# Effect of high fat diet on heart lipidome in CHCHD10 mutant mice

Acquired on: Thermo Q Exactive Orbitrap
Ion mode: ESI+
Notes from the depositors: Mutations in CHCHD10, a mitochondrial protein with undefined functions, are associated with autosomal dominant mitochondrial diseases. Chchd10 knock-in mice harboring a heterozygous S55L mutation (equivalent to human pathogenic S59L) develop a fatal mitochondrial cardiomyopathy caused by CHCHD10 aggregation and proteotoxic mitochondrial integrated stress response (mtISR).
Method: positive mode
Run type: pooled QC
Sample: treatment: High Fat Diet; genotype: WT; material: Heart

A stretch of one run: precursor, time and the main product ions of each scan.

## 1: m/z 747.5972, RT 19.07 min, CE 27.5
Big peaks: 184.0731. Mid-size peaks: 185.0766 186.0775.

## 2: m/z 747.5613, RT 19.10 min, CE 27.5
Big peaks: 184.0731. Mid-size peaks: 185.0766. Small peaks: 186.0774 606.5438.

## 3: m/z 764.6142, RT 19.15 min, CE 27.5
Big peaks: 184.0732. Mid-size peaks: 387.2887. Small peaks: 185.0770 186.0773 378.2755.

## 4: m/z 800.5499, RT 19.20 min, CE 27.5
Big peaks: 184.0732.

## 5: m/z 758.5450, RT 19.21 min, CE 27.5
Big peaks: 184.0732. Small peaks: 185.0768.

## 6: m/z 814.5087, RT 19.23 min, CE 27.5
Big peaks: 184.0732. Mid-size peaks: 185.0767. Small peaks: 86.0964 186.0776.

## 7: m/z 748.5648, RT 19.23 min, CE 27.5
Big peaks: 184.0732. Mid-size peaks: 185.0767 186.0775.

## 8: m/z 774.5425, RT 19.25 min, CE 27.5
Big peaks: 184.0732. Small peaks: 185.0768.

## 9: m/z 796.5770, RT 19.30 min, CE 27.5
Big peaks: 184.0732.

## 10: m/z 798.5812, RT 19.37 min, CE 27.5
Big peaks: 184.0732. Mid-size peaks: 185.0767. Small peaks: 186.0776.

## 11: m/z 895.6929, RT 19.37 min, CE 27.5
Big peaks: 102.1276. Mid-size peaks: 184.0731 653.5488.

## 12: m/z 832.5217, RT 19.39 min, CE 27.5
Big peaks: 184.0732. Mid-size peaks: 179.9819 369.2097 649.5144. Small peaks: 86.0964 136.9399 146.9815.

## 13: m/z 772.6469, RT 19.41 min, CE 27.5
Big peaks: 184.0732. Small peaks: 185.0768 631.5557.

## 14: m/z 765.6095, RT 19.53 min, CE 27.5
Big peaks: 102.1276. Mid-size peaks: 103.1309 184.0731 185.0767. Small peaks: 186.0775.

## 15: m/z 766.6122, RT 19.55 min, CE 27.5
Big peaks: 102.1277 184.0732. Mid-size peaks: 103.1309 185.0768 186.0775.

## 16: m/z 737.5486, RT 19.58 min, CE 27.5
Big peaks: 74.0964. Mid-size peaks: 75.0998 184.0731. Small peaks: 126.0217.

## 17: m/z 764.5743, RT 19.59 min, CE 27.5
Big peaks: 102.1277 184.0732. Mid-size peaks: 185.0768 186.0776.

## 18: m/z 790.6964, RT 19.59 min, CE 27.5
Big peaks: 184.0731. Mid-size peaks: 185.0766 186.0775. Small peaks: 86.0964.

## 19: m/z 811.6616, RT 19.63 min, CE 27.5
Big peaks: 184.0731. Mid-size peaks: 146.9816 185.0766. Small peaks: 86.0963.

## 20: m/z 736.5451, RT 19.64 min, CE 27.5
Big peaks: 74.0965. Mid-size peaks: 184.0731. Small peaks: 185.0764.

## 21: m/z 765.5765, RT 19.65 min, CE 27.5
Big peaks: 102.1277 184.0732 185.0767. Mid-size peaks: 103.1310 186.0776.

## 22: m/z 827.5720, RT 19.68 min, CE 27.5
Big peaks: 184.0732. Mid-size peaks: 86.0964 162.9555 185.0768.

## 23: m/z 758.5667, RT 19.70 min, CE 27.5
Big peaks: 184.0730.

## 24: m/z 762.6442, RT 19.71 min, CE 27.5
Big peaks: 184.0732.

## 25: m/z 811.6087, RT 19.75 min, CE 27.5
Big peaks: 184.0732.

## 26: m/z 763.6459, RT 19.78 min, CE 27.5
Big peaks: 184.0732. Mid-size peaks: 185.0768.

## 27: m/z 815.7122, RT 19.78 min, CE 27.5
Big peaks: 184.0732. Mid-size peaks: 185.0767.

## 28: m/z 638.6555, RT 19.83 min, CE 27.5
Big peaks: 102.1277.

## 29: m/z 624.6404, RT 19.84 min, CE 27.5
Big peaks: 88.1121.

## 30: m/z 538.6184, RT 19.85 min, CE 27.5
Big peaks: 282.2756 283.2821 300.3087. Mid-size peaks: 281.2948 299.3052 538.6174.

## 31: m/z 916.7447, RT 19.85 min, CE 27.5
Big peaks: 309.2783. Mid-size peaks: 184.0732.

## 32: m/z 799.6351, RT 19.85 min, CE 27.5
Big peaks: 184.0732. Mid-size peaks: 185.0767 658.5763.

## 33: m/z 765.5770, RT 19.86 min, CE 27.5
Big peaks: 102.1277 184.0732. Mid-size peaks: 103.1310 185.0767 186.0776. Small peaks: 60.0811.

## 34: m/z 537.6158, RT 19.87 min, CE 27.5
Big peaks: 282.2787. Mid-size peaks: 281.2948 299.3053. Small peaks: 537.6161.

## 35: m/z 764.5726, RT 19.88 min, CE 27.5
Big peaks: 102.1277 184.0732. Mid-size peaks: 185.0768 186.0776.

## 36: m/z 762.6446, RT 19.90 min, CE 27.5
Big peaks: 184.0733.

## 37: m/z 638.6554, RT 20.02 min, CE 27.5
Big peaks: 102.1277.

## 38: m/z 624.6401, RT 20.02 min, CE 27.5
Big peaks: 88.1121.

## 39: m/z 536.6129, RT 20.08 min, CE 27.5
Big peaks: 282.2787 536.6124. Mid-size peaks: 281.2947 299.3052. Small peaks: 167.0553 299.0614.

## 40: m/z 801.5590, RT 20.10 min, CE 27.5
Big peaks: 184.0732. Mid-size peaks: 185.0767. Small peaks: 86.0964 120.9660 164.0081 660.5408 758.5176.

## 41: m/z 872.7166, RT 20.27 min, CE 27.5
Big peaks: 309.2784. Small peaks: 184.0734.

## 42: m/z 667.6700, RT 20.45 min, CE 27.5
Big peaks: 102.1276.

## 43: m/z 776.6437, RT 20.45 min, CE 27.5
Big peaks: 184.0732. Mid-size peaks: 185.0767 186.0775 385.2732. Small peaks: 392.2915.

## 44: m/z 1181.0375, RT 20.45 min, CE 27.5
Big peaks: 588.5318. Mid-size peaks: 615.4947. Small peaks: 589.5356.

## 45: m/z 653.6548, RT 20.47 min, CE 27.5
Big peaks: 88.1120.

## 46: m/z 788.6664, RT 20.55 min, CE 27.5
Big peaks: 184.0732.

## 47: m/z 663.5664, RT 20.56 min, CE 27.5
Big peaks: 495.2655 551.3282. Mid-size peaks: 439.2027 607.3907. Small peaks: 55.0293 57.0704 496.2687.

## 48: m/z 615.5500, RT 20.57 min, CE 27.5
Big peaks: 303.2295 313.2720 337.2739 359.2559. Mid-size peaks: 139.9267 259.8870 269.0958 313.0267 335.2543 532.5698 548.4178 551.5577.

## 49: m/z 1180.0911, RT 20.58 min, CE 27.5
Big peaks: 588.5322 614.5474. Small peaks: 589.5334 615.5538.

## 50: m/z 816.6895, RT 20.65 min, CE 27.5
Big peaks: 184.0732.

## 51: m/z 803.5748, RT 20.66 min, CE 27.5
Big peaks: 184.0732. Mid-size peaks: 120.9660 164.0081 185.0767 662.5569 760.5323. Small peaks: 186.0776 335.3307 385.2724 463.2205 464.2244.

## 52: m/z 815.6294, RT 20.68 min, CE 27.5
Big peaks: 184.0732. Mid-size peaks: 185.0767. Small peaks: 186.0775.

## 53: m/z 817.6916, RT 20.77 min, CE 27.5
Big peaks: 184.0732. Mid-size peaks: 185.0767.

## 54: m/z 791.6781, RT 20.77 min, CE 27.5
Big peaks: 184.0732. Mid-size peaks: 185.0767.

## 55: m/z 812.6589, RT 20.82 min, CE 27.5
Big peaks: 184.0731.

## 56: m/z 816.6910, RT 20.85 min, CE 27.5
Big peaks: 184.0731. Small peaks: 185.0768.

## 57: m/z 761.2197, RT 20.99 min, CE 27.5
Big peaks: 184.0732. Mid-size peaks: 91.0573 167.0553 239.0945 299.0612 300.0619 301.0590 360.0282 361.0255. Small peaks: 185.0766 225.0426 302.0593 359.0278 362.0253.

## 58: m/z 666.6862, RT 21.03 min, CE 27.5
Big peaks: 102.1276.

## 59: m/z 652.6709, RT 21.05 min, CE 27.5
Big peaks: 88.1120.

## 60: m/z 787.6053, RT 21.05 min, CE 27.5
Big peaks: 184.0731.

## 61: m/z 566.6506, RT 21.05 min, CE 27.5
Big peaks: 264.2680 282.2757 283.2820 310.3054 311.3131 566.6493. Mid-size peaks: 281.2946 299.3052 300.3087 309.3260 327.3365 328.3397.

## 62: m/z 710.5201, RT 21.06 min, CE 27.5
Big peaks: 57.0703 81.0699 95.0856 99.0441 102.1276 411.3102 437.3259 577.5191. Mid-size peaks: 69.0702 109.1011 130.1597 134.9511 137.1324 260.1146.

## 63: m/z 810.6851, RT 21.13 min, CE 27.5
Big peaks: 184.0731 264.2681. Mid-size peaks: 86.0963 146.9815 252.2680 282.2786 627.5930. Small peaks: 751.5807.

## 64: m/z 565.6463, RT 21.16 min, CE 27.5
Big peaks: 282.2785 310.3097. Mid-size peaks: 281.2946 299.3052 309.3258 327.3362 565.6468.

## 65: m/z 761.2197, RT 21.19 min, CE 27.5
Big peaks: 184.0732. Mid-size peaks: 185.0768. Small peaks: 86.0963 91.0573 104.1068 167.0551 299.0613 300.0621 301.0589.

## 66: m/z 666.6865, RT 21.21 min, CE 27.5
Big peaks: 102.1277.

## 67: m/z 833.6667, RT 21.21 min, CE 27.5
Big peaks: 184.0731. Small peaks: 833.6674.

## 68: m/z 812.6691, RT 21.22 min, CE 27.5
Big peaks: 184.0731. Mid-size peaks: 86.0964 146.9815 629.6055. Small peaks: 185.0768 264.2687 265.2716 753.5950.

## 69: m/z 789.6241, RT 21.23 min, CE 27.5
Big peaks: 184.0731. Small peaks: 185.0766.

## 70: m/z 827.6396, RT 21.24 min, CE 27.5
Big peaks: 184.0732. Small peaks: 86.0964.

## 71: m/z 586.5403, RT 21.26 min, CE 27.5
Big peaks: 313.2731. Mid-size peaks: 57.0702 71.0856 95.0854 551.5029. Small peaks: 81.0699 83.0855 85.1011 109.1012 123.1166 239.2365.

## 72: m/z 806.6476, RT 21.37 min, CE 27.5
Big peaks: 184.0732 806.6465. Small peaks: 185.0765 186.0775 387.2884.

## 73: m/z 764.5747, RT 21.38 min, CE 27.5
Big peaks: 102.1277.

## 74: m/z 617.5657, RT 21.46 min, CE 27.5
Big peaks: 313.2729 339.2896 361.2708. Mid-size peaks: 66.9896 71.9794 173.7870 335.2553 355.8802 516.5309.

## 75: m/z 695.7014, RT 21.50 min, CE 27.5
Big peaks: 102.1277.

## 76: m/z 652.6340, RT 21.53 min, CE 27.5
Big peaks: 59.0607. Mid-size peaks: 88.1121.

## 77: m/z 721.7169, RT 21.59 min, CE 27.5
Big peaks: 102.1277.

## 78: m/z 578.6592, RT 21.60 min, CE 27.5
Big peaks: 264.2682 265.2715 266.2788 578.6597. Mid-size peaks: 253.2720 283.2821 284.2866 312.3261 560.5757. Small peaks: 83.0854 95.0854 252.2681 254.2746 282.2787.

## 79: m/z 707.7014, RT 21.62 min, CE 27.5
Big peaks: 88.1121.

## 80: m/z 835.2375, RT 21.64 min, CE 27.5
Big peaks: 184.0732. Mid-size peaks: 91.0574 167.0551 239.0946 299.0615 300.0617 301.0592 355.0694 356.0700 357.0681. Small peaks: 86.0965 185.0766 240.0952 358.0676.

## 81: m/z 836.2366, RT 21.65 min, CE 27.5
Big peaks: 184.0732. Mid-size peaks: 91.0575 185.0768 239.0942 299.0609 301.0592 357.0682. Small peaks: 86.0964 167.0555 240.0959 241.0919 355.0691 356.0702 652.5999.

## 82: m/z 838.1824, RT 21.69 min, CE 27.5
Big peaks: 86.0964 654.6152 655.6186. Mid-size peaks: 146.9817 778.6074 779.6082. Small peaks: 184.0734.

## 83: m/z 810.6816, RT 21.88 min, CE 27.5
Big peaks: 184.0732. Mid-size peaks: 227.1274. Small peaks: 86.0964 95.0855 189.1120 264.2686 391.3195 509.3830 511.3985 605.5483.

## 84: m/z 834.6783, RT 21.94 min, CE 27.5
Big peaks: 184.0732 834.6777. Small peaks: 86.0964 185.0766.

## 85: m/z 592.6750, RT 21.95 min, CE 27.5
Big peaks: 592.6747. Mid-size peaks: 265.2715 310.3100. Small peaks: 250.2524 251.2560 252.2591 253.2721 262.2528 264.2681 266.2756 282.2789 283.2818 309.3262 327.3360.

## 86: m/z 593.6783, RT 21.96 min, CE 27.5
Big peaks: 310.3098 327.3364 593.6781. Mid-size peaks: 309.3260.

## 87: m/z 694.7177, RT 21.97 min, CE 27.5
Big peaks: 102.1276.

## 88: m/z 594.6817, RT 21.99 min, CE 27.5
Big peaks: 264.2682 310.3060 311.3133 594.6818. Mid-size peaks: 282.2784 309.3259 327.3365 328.3398. Small peaks: 252.2679.

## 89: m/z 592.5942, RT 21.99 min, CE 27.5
Big peaks: 310.3099 327.3360. Mid-size peaks: 264.2691 265.2710 266.2760 309.3264.

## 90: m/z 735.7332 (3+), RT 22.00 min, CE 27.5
Big peaks: 102.1277 184.0732. Small peaks: 185.0770.

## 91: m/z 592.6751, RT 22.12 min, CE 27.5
Big peaks: 592.6748. Small peaks: 148.1728 309.3264 310.3093 327.3362.
